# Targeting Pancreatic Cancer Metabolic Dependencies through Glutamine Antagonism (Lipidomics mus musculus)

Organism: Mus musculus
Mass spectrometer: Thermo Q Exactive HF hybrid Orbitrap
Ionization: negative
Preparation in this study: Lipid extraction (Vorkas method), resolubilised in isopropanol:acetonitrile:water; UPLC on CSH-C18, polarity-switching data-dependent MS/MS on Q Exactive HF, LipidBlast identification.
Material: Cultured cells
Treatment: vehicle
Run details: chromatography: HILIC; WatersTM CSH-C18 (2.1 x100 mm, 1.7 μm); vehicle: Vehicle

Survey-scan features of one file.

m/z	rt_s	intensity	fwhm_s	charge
670.5917	960	2.2e4	7	-
794.4095	960	2.1e4	10	-
826.6350	960	1.5e4	6	-
919.7114	960	8.1e3	25	-
787.5570	960	8.0e3	25	-
896.7211	961	5.7e4	5	1
850.6340	961	5.1e4	5	-
899.6956	961	3.2e4	5	1
800.6186	961	3.1e4	11	-
901.7390	962	2.9e4	11	-
854.5837	962	2.5e4	74	1
1247.2939	962	2.4e4	7	-
722.6313	964	6.2e4	5	1
902.8556	964	5.7e4	5	1
928.6637	964	5.2e4	6	-
1343.9021	964	3.1e4	7	-
709.9481	964	3.1e4	9	-
736.6464	964	3.0e4	9	-
768.6524	964	2.9e4	9	-
902.6950	964	2.8e4	4	-
895.6570	964	2.8e4	9	1
970.6668	964	2.8e4	4	-
676.6259	964	2.2e4	6	-
358.9951	964	2.1e4	133	-
413.2223	964	2.1e4	180	-
887.7011	964	2.0e4	8	-
1245.2931	964	2.0e4	5	1
706.9726	964	1.9e4	9	-
931.8909	964	1.9e4	11	-
463.0125	964	1.6e4	114	-
435.3419	964	1.3e4	12	-
430.9689	964	8.2e3	20	-
554.3709	964	8.0e3	188	-
909.6826	964	7.6e3	34	-
553.3704	964	7.1e3	39	-
353.3424	964	6.6e3	17	-
537.0166	964	6.4e3	17	-
379.2522	964	6.4e3	27	-
851.6787	965	3.9e4	8	-
393.2938	965	3.7e4	36	-
788.6395	965	3.4e4	9	1
563.3991	965	3.4e4	51	1
764.5510	965	3.3e4	9	1
726.5409	965	2.9e4	9	-
709.2786	965	2.9e4	8	1
728.5392	965	2.2e4	9	-
455.0138	965	1.5e4	28	-
379.1561	965	1.5e4	13	-
772.6229	965	1.5e4	6	-
702.5980	965	1.4e4	9	-
715.6213	965	1.3e4	11	-
413.1558	965	1.3e4	27	-
801.6046	965	1.1e4	75	-
765.5201	965	9.9e3	16	-
534.2846	965	8.4e3	13	-
444.1618	965	7.8e3	33	-
523.2565	965	7.4e3	45	-
516.9839	965	6.8e3	27	-
708.6075	967	5.1e4	5	-
373.0106	967	3.6e4	110	-
437.4363	967	2.2e4	11	-
904.8687	967	2.1e4	7	-
718.6359	967	2.1e4	8	-
745.6322	967	1.6e4	9	-
529.2737	967	1.2e4	87	-
352.9779	967	1.2e4	55	-
504.2172	967	9.6e3	36	-
405.2678	967	8.4e3	34	-
795.5647	967	7.2e3	29	-
887.7236	969	6.6e4	9	-
858.5610	969	9.8e3	54	-
1562.3749	970	3.7e4	4	-
914.7232	972	2.6e4	7	1
652.6086	972	1.3e4	5	-
569.2301	972	1.1e4	22	-
631.5082	972	7.4e3	8	-
691.5890	973	1.8e4	10	-
858.7046	973	1.7e4	6	-
768.6730	973	6.5e3	8	-
681.5092	974	4.1e4	25	1
645.5322	974	2.5e4	36	1
691.5378	974	2.2e4	24	1
787.5567	974	1.5e4	13	1
383.1431	974	8.6e3	26	-
732.6644	976	4.6e4	4	1
648.6312	976	4.1e4	4	1
808.6150	976	4.0e4	6	1
740.6425	976	1.7e4	4	-
653.5737	976	1.4e4	8	-
695.5841	976	1.3e4	5	-
724.6471	976	1.2e4	16	-
810.6418	976	1.0e4	9	-
583.2459	976	8.7e3	69	-
729.5645	976	7.9e3	11	-
381.1134	976	7.5e3	24	-
457.9884	976	6.8e3	39	-
784.6235	977	5.6e4	5	1
655.5524	977	4.4e4	13	1
622.6149	978	5.3e4	5	-
884.7205	978	3.7e4	5	-
